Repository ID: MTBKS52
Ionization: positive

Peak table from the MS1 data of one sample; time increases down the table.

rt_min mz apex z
17.99 127.456 2.5e1 -
17.99 129.956 1.9e1 -
17.99 494.804 2.5e1 -
17.99 406.790 2.2e1 -
17.99 261.864 1.2e1 -
17.99 537.724 7.1e0 -
18.00 259.884 4.7e1 -
18.00 183.989 2.3e1 -
18.00 136.458 1.7e1 -
18.00 420.777 1.4e1 -
18.01 260.875 3.2e1 -
18.01 364.802 1.2e1 -
18.01 130.008 1.2e1 -
18.01 595.646 1.0e1 -
18.01 170.981 7.1e0 -
18.02 110.522 2.9e1 -
18.02 185.918 1.8e1 -
18.02 100.013 7.1e0 -
18.03 256.892 2.9e1 -
18.03 276.893 2.8e1 -
18.03 131.931 1.3e1 -
18.04 156.972 4.1e1 -
18.04 301.879 1.8e1 -
18.04 129.957 1.4e1 -
18.05 288.890 1.9e1 -
18.05 277.865 1.7e1 -
18.05 152.991 1.3e1 -
18.05 124.957 1.1e1 -
18.05 330.806 1.0e1 -
18.05 334.854 9.1e0 -
18.05 143.963 3.6e1 -
18.05 480.717 3.3e1 -
18.05 180.993 1.5e1 -
18.06 304.888 3.7e1 -
18.06 131.970 2.4e1 -
18.06 140.998 1.8e1 -
18.06 122.969 7.9e0 -
18.07 102.015 1.6e1 -
18.07 138.992 1.3e1 -
18.07 507.722 1.2e1 -
18.07 163.988 1.2e1 -
18.07 208.942 1.0e1 -
18.07 101.508 6.4e0 -
18.08 509.720 3.8e1 -
18.08 117.936 2.8e1 -
18.10 295.887 1.3e1 -
18.10 125.969 9.5e0 -
18.10 244.872 2.8e1 -
18.10 139.028 7.0e0 -
18.11 285.896 2.2e1 -
18.11 425.778 8.1e0 -
18.12 256.888 2.8e1 -
18.12 109.022 1.0e1 -
18.12 129.958 7.8e0 -
18.13 148.969 1.0e1 -
18.13 100.926 6.1e0 -
18.14 115.968 4.6e1 -
18.15 131.974 2.5e1 -
18.16 127.453 9.1e0 -
18.16 184.988 2.2e1 -
18.16 129.999 7.5e0 -
18.16 151.953 6.1e0 -
18.17 318.790 3.1e1 -
18.17 509.707 2.6e1 -
18.18 263.865 4.3e1 -
18.18 464.701 9.7e0 -
18.18 148.474 6.1e0 -
18.19 285.900 1.9e1 -
18.19 512.814 1.6e1 -
18.19 361.800 1.6e1 -
18.19 238.369 1.0e1 -
18.20 112.960 3.7e1 -
18.20 130.017 1.0e1 -
18.20 108.961 9.1e0 -
18.20 208.946 7.1e0 -
18.21 140.959 2.8e1 -
18.21 361.785 1.2e1 -
18.21 140.994 1.2e1 -
18.22 145.931 4.4e1 -
18.22 247.866 1.7e1 -
18.22 305.906 1.4e1 -
18.22 247.945 1.1e1 -
18.22 297.882 6.1e0 -
18.24 244.868 3.2e1 -
18.24 163.941 8.1e0 -
18.25 291.862 1.3e1 -
18.25 409.793 8.1e0 -
18.25 105.962 6.1e0 -
18.26 218.871 1.3e1 -
18.26 187.962 8.1e0 -
18.27 112.016 1.6e1 -
18.27 135.948 1.4e1 -
18.27 147.969 8.1e0 -
18.27 100.013 8.1e0 -
18.28 303.888 2.7e1 -
18.28 172.000 1.5e1 -
18.28 285.896 1.5e1 -
18.28 151.946 9.1e0 -
18.29 102.015 9.4e0 -
18.30 235.866 1.4e1 -
18.30 131.937 1.1e1 -
18.31 259.881 2.2e1 -
18.31 244.868 2.1e1 -
18.31 131.932 7.2e0 -
18.32 103.957 9.1e0 -
18.32 218.864 8.1e0 -
18.32 241.884 2.4e1 -
18.32 153.949 9.1e0 -
18.33 131.973 1.4e1 -
18.34 263.867 3.7e1 -
18.34 155.981 9.0e0 -
18.35 143.963 3.8e1 -
18.35 509.735 9.1e0 -
18.37 156.966 1.4e1 -
18.37 107.955 1.2e1 -
18.37 108.963 1.1e1 -
18.37 144.959 8.7e0 -
18.38 154.968 2.5e1 -
18.38 158.005 1.3e1 -
18.38 187.954 1.2e1 -
18.38 137.962 9.5e0 -
18.39 159.972 3.4e1 -
18.41 115.971 1.9e1 -
18.41 184.981 1.4e1 -
18.41 299.896 6.1e0 -
18.42 287.893 2.9e1 -
18.42 195.911 1.0e1 -
18.43 141.002 1.1e1 -
18.43 101.968 7.2e0 -
18.43 143.957 4.4e1 -
18.44 142.963 5.0e1 -
18.44 159.967 3.4e1 1
18.45 117.938 3.3e1 -
18.45 146.939 1.5e1 -
18.45 130.010 9.1e0 -
18.45 310.855 6.7e0 -
18.47 143.962 4.6e1 -
18.47 363.787 1.8e1 -
18.47 235.868 1.7e1 -
18.47 102.015 1.2e1 -
18.48 156.964 1.2e1 -
18.49 111.016 8.1e0 -
18.49 265.864 7.1e0 -
18.50 112.954 1.3e1 -
18.52 408.787 2.9e1 -
18.52 100.929 1.5e1 -
18.55 107.950 1.7e1 -
18.56 112.958 1.6e1 -
18.57 182.979 2.5e1 -
18.57 100.934 1.6e1 -
18.57 149.954 9.1e0 -
18.59 258.883 4.1e1 -
18.59 193.921 1.0e1 -
18.59 102.011 7.1e0 -
18.59 409.782 6.1e0 -
18.60 263.866 2.6e1 -
18.60 140.955 1.1e1 -
18.62 186.958 3.9e1 -
18.62 108.963 8.1e0 -
18.65 114.968 2.1e1 -
18.65 163.942 1.5e1 -
18.67 246.860 3.2e1 -
18.68 213.914 9.1e0 -
18.71 145.935 4.9e1 -
18.71 139.963 3.0e1 -
18.71 263.869 2.4e1 -
18.71 235.876 1.4e1 -
18.71 453.782 8.1e0 -
18.73 141.001 1.1e1 -
18.74 146.938 2.8e1 -
18.76 106.990 7.1e0 -
18.76 263.864 2.2e1 -
18.76 116.944 6.1e0 -
18.77 144.957 6.9e0 -
18.78 128.955 4.3e1 -
18.78 184.976 1.2e1 -
18.78 116.949 1.1e1 -
18.78 102.008 8.1e0 -
18.79 453.775 1.5e1 -
18.80 142.965 3.1e1 -
18.80 114.969 2.1e1 -
18.80 157.997 1.3e1 -
18.83 163.944 2.0e1 -
18.84 142.961 2.6e1 -
18.84 217.861 7.5e0 -
18.85 100.933 2.4e1 -
18.85 111.031 1.0e1 -
18.87 117.935 4.6e1 -
18.87 184.987 1.1e1 -
18.88 107.948 1.8e1 -
18.90 163.939 1.8e1 -
18.90 453.793 1.4e1 -
18.91 101.964 8.0e0 -
18.92 128.953 4.9e1 -
18.92 241.888 1.4e1 -
18.93 258.887 2.3e1 -
18.93 114.969 1.7e1 -
18.93 102.012 1.2e1 -
18.94 139.024 8.1e0 -
18.95 143.961 3.8e1 -
